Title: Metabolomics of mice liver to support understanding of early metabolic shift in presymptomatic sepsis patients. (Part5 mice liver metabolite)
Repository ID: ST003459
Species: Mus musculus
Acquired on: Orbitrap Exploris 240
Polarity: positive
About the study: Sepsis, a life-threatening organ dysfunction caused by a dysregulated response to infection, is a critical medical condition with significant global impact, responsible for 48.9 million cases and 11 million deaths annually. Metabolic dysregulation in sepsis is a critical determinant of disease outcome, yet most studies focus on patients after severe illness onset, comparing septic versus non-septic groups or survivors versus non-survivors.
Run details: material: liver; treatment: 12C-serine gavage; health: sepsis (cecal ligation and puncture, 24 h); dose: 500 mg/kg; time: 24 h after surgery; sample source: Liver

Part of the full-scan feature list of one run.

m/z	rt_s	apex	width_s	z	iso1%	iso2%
87.080	1	6.7e6	4	-	-	-
73.065	3	5.2e6	3	-	-	-
73.065	5	3.3e6	3	-	-	-
73.065	7	2.6e6	6	-	-	-
132.958	19	1.6e6	13	1	2	-
117.959	20	2.1e6	5	1	1	10
117.959	42	1.6e6	4	-	-	-
117.959	54	1.6e6	12	-	-	-
203.223	55	3.0e7	3	1	11	-
146.165	57	1.2e7	4	1	7	-
72.081	62	1.1e7	3	1	4	-
133.097	64	3.6e6	3	1	5	-
116.071	64	3.2e6	2	1	5	-
147.113	64	4.1e6	5	1	6	-
130.086	64	1.7e6	5	1	6	-
169.095	64	1.7e6	3	-	-	-
122.924	65	7.5e6	3	-	-	-
196.878	65	3.2e6	2	-	-	-
223.025	65	2.7e6	3	1	6	-
258.899	65	2.6e6	3	-	-	-
180.904	65	2.4e6	2	-	-	-
207.051	65	2.4e6	3	-	-	-
212.852	65	1.9e6	2	-	-	-
242.925	65	1.8e6	3	-	-	-
106.050	67	4.5e6	3	-	-	-
218.150	67	1.9e6	5	-	-	-
173.021	67	1.9e6	3	-	-	-
76.039	67	1.6e6	3	-	-	-
156.077	68	3.1e7	3	1	7	-
110.071	68	8.1e6	3	1	5	-
170.092	68	1.9e6	3	-	-	-
189.160	68	1.8e6	3	-	-	-
126.022	68	3.3e7	3	1	2	5
113.000	68	3.3e6	3	-	-	-
251.037	68	2.2e6	3	-	-	-
184.073	69	2.0e8	3	1	5	1
367.139	69	2.4e6	3	-	-	-
222.029	69	1.7e6	4	-	-	-
272.089	70	2.0e6	3	1	9	-
90.055	70	7.5e6	3	1	3	-
147.076	71	2.5e7	4	1	5	1
130.050	71	1.5e7	4	1	5	1
84.044	71	1.9e6	5	-	-	-
102.091	72	2.0e6	2	1	7	-
74.060	72	1.8e6	3	1	3	-
120.102	72	5.4e7	3	1	5	-
258.110	73	5.0e7	3	1	8	1
175.119	73	1.4e7	3	1	7	-
157.170	73	3.9e6	3	1	9	-
192.123	73	2.9e6	3	1	9	-
170.092	74	1.2e7	3	1	8	-
148.060	74	1.0e7	3	1	5	-
198.124	74	4.3e6	3	1	9	-
198.097	74	3.7e6	3	1	6	-
180.087	74	1.9e6	3	1	8	-
124.087	74	1.6e6	3	-	-	-
203.053	75	4.6e6	4	1	6	-
104.107	76	2.4e8	3	1	0	-
105.110	76	1.3e7	3	1	2	-
118.086	77	1.1e8	3	1	5	-
221.186	77	1.0e7	3	-	-	-
235.165	77	3.0e6	3	1	8	-
246.156	79	4.5e6	3	1	9	-
173.042	79	1.9e6	3	1	6	-
204.087	80	4.7e6	3	1	9	-
187.037	80	3.6e6	3	-	-	-
113.000	80	3.5e6	2	-	-	-
244.079	80	2.4e6	3	1	8	-
126.055	80	1.6e6	3	-	-	-
246.181	81	1.4e7	3	1	12	-
104.071	82	4.2e6	3	1	5	-
87.044	82	2.1e6	3	-	-	-
162.112	84	3.1e8	3	1	8	1
171.169	84	2.6e8	3	1	7	1
103.039	84	7.2e6	3	1	3	-
170.163	84	3.4e6	3	-	-	-
70.065	88	1.4e7	4	1	4	-
337.161	88	1.7e6	3	1	13	3
116.070	89	7.4e7	4	1	6	-
137.071	89	3.0e6	2	1	12	-
204.087	91	2.4e6	4	1	8	1
186.076	91	2.0e6	3	1	8	-
138.055	91	1.8e6	3	1	8	-
132.077	93	9.1e7	3	1	0	-
427.095	93	4.3e6	2	1	16	-
114.066	93	4.0e6	3	-	-	-
133.080	93	3.9e6	3	1	9	-
263.146	93	3.5e6	2	-	-	-
90.055	93	3.2e6	3	1	3	-
144.102	93	2.0e6	2	-	-	-
146.118	93	1.6e6	2	-	-	-
118.086	93	7.9e6	3	1	5	-
134.118	95	3.0e6	3	1	6	-
230.096	97	3.3e7	3	1	9	4
186.106	97	3.0e6	3	1	8	5
141.066	104	2.6e6	4	1	6	-
74.096	104	1.6e6	3	1	5	-
203.150	106	1.1e7	3	1	8	-
198.087	106	2.2e6	3	1	8	-
80.049	109	1.9e7	3	1	5	-
